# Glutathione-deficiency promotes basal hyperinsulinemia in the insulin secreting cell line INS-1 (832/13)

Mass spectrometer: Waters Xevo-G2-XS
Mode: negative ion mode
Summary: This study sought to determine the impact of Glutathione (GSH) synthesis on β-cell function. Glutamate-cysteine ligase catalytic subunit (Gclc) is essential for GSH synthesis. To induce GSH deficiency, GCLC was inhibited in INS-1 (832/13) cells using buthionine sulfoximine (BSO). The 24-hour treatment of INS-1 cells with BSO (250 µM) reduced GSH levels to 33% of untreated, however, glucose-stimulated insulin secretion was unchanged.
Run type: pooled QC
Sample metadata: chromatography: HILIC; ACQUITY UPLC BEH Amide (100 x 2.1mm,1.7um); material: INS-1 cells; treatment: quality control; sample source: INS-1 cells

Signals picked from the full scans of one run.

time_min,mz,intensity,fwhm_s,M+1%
1.84,556.274,1.8e4,32,-
1.85,643.432,8.3e3,41,-
1.85,799.547,8.0e3,10,-
1.85,159.101,7.7e3,11,-
1.86,784.585,7.5e3,16,-
1.86,531.270,3.5e4,25,30
1.86,557.284,1.4e4,37,-
1.86,535.301,8.1e3,29,-
1.86,660.461,7.0e3,36,-
1.88,256.962,1.8e4,3,-
1.88,779.550,8.8e3,10,-
1.88,822.580,7.7e3,8,-
1.89,211.097,1.8e4,5,-
1.89,167.106,9.2e3,5,-
1.90,248.970,1.8e4,16,-
1.91,646.451,7.0e3,46,31
1.92,243.179,1.1e4,10,-
1.92,662.475,1.4e4,24,36
1.93,511.299,2.7e4,23,23
1.93,237.090,6.2e3,31,-
1.93,759.564,6.1e3,5,-
1.95,510.289,5.9e4,20,-
1.95,533.285,2.0e4,26,-
1.95,782.542,6.6e3,2,-
1.96,499.291,1.3e4,16,-
1.96,872.558,6.7e3,4,-
1.98,822.585,7.8e3,4,-
1.98,498.288,5.2e4,15,-
1.99,232.922,4.9e4,15,-
1.99,807.577,6.4e3,12,-
2.00,256.958,2.5e4,19,16
2.00,221.028,6.3e3,5,-
2.00,213.077,6.2e4,111,-
2.00,256.233,1.7e4,8,-
2.01,214.071,2.3e4,111,-
2.01,808.572,7.7e3,21,-
2.02,507.271,6.8e4,17,23
2.02,737.501,8.6e3,4,-
2.02,254.905,7.3e3,12,-
2.02,248.970,1.8e4,6,-
2.02,234.920,6.1e3,17,-
2.03,228.159,1.8e4,18,15
2.05,801.568,3.3e4,2,-
2.05,823.564,1.8e4,4,-
2.05,825.564,1.3e4,4,-
2.05,203.030,7.5e3,29,-
2.05,875.583,6.6e3,2,-
2.05,930.618,7.9e3,11,-
2.07,505.255,1.2e4,18,-
2.07,928.602,9.1e3,4,53
2.08,483.270,7.8e4,16,20
2.08,495.270,7.4e3,19,32
2.09,173.117,7.5e3,10,-
2.09,873.611,6.3e3,2,-
2.09,137.985,1.2e4,10,-
2.10,254.905,6.6e3,8,-
2.10,158.060,7.6e3,39,-
2.11,391.283,2.6e4,13,-
2.11,383.314,7.7e3,5,28
2.11,479.239,7.6e3,15,-
2.12,481.255,6.7e4,14,24
2.12,266.107,9.5e3,10,-
2.12,242.177,8.5e4,3,14
2.12,227.090,2.8e4,11,-
2.12,752.534,1.3e4,6,-
2.14,265.146,6.8e3,11,-
2.15,754.536,1.0e4,34,-
2.16,926.592,8.4e3,7,59
2.16,759.571,6.5e3,38,-
2.17,928.609,1.4e4,6,54
2.17,930.623,1.2e4,6,52
2.18,902.593,1.8e4,5,51
2.18,248.973,1.7e4,2,-
2.18,284.267,9.2e3,22,-
2.18,900.586,1.0e4,15,52
2.18,916.604,9.1e3,4,57
2.18,369.300,8.5e3,6,31
2.18,914.587,7.3e3,4,-
2.19,918.619,2.6e4,3,53
2.19,906.622,2.3e4,5,50
2.19,904.607,2.2e4,4,52
2.19,256.958,1.7e4,2,-
2.19,834.594,1.0e4,2,47
2.19,836.578,8.5e3,4,-
2.19,798.533,7.0e3,2,-
2.19,799.542,6.7e3,5,-
2.19,920.633,2.4e4,4,51
2.19,847.599,1.9e4,9,79
2.19,825.574,1.5e4,2,-
2.19,811.566,7.5e3,3,-
2.20,876.578,8.9e4,3,44
2.20,810.572,1.5e4,3,-
2.20,888.581,1.4e4,4,59
2.20,231.976,8.2e3,6,-
2.20,880.608,7.9e4,5,39
2.20,821.583,4.1e4,11,64
2.20,888.572,1.4e4,4,56
2.20,874.567,1.3e4,6,72
2.20,873.595,8.2e3,2,-
2.20,898.618,7.3e3,2,-
2.21,894.619,1.0e5,3,40
2.21,948.605,7.0e3,9,76
2.21,808.584,2.7e4,4,42
2.21,807.574,2.1e4,5,-
2.21,849.577,1.7e4,3,-
2.21,866.888,1.1e4,1,-
2.21,792.840,1.0e4,2,-
2.21,253.032,6.2e3,7,-
2.22,748.804,2.0e4,2,-
2.22,862.562,1.6e4,4,54
2.22,779.555,1.5e4,5,-
2.22,948.593,8.7e3,4,61
2.22,455.241,6.1e3,8,-
2.22,848.556,1.6e4,2,-
2.22,303.232,1.2e4,7,-
2.22,313.238,1.1e4,11,24
2.22,746.789,1.0e4,2,-
2.22,735.502,9.6e3,5,-
2.23,200.128,2.3e4,8,-
2.23,719.466,1.9e4,4,-
2.23,779.546,1.5e4,4,-
2.23,734.508,1.4e4,4,-
2.23,736.510,2.6e4,2,-
2.23,922.585,1.1e4,3,-
2.23,761.513,1.0e4,3,-
2.23,170.081,8.2e3,10,-
2.24,838.561,9.8e4,3,44
2.24,721.484,9.5e4,3,-
2.24,824.550,6.5e4,3,45
2.24,780.554,6.4e4,3,41
2.24,695.463,3.8e4,3,42
2.24,840.868,2.7e4,2,-
2.24,722.784,2.5e4,2,-
2.24,823.567,2.0e4,4,-
2.24,826.855,1.1e4,2,-
2.24,709.483,8.5e3,3,-
2.24,720.494,5.6e4,3,-
2.24,752.540,3.8e4,5,-
2.24,872.627,2.0e4,3,46
2.24,147.065,1.3e4,15,-
2.24,836.543,1.2e4,3,-
2.25,782.566,2.2e4,5,38
2.25,858.615,1.5e4,7,40
2.25,753.529,1.5e4,5,-
2.25,436.281,7.1e3,4,-
2.25,725.514,5.8e4,4,-
2.25,822.570,1.5e4,3,-
2.25,788.810,1.1e4,2,-
2.25,307.111,6.2e3,9,-
2.26,812.544,4.4e4,3,47
2.26,784.584,3.0e4,3,40
2.26,754.539,3.0e4,5,41
2.26,847.606,2.9e4,4,-
2.26,693.447,7.4e3,8,-
2.26,711.492,6.9e3,5,-
2.26,844.901,6.5e3,2,-
2.26,770.849,6.2e3,2,-
2.26,786.510,7.0e4,3,44
2.26,726.515,4.9e4,4,35
2.26,798.529,2.0e4,3,-
2.26,248.970,1.7e4,5,-
2.26,478.293,8.8e3,8,-
2.26,506.323,8.2e3,8,-
2.27,814.558,9.2e4,4,38
2.27,764.801,3.2e4,2,-
2.27,355.283,6.3e3,4,-
2.27,756.553,6.6e4,4,37
2.27,800.547,5.8e4,3,50
2.27,766.818,5.4e4,4,6
2.27,898.583,7.8e3,6,57
2.28,699.496,8.8e4,5,-
2.28,697.481,5.4e4,4,-
2.28,741.525,4.4e4,6,-
2.28,698.487,4.0e4,4,-
2.28,762.786,2.9e4,2,-
2.28,742.815,2.1e4,2,-
2.28,816.864,1.2e4,2,-
2.28,685.478,1.1e4,6,-
2.28,445.271,7.2e3,9,30
2.29,728.526,5.5e4,5,41
2.29,758.569,5.2e4,4,39
2.29,744.831,2.8e4,2,-
2.29,818.878,2.8e4,2,-
2.29,552.271,2.3e4,9,-
2.29,341.269,1.4e4,3,26
2.29,480.308,1.3e4,6,-
2.29,670.454,1.1e4,5,-
2.29,804.865,1.0e4,2,-
2.29,900.596,8.8e3,6,-
2.29,834.536,7.7e3,3,-
2.29,669.448,1.5e4,5,-
2.29,556.302,9.1e3,13,38
2.30,673.479,4.4e4,5,-
2.30,732.493,1.2e4,5,51
2.30,738.781,8.7e3,2,-
2.30,700.499,7.0e4,5,34
2.30,790.840,5.5e4,3,-
2.30,716.796,4.0e4,3,-
2.30,773.540,2.5e4,3,-
2.30,419.256,1.1e4,6,26
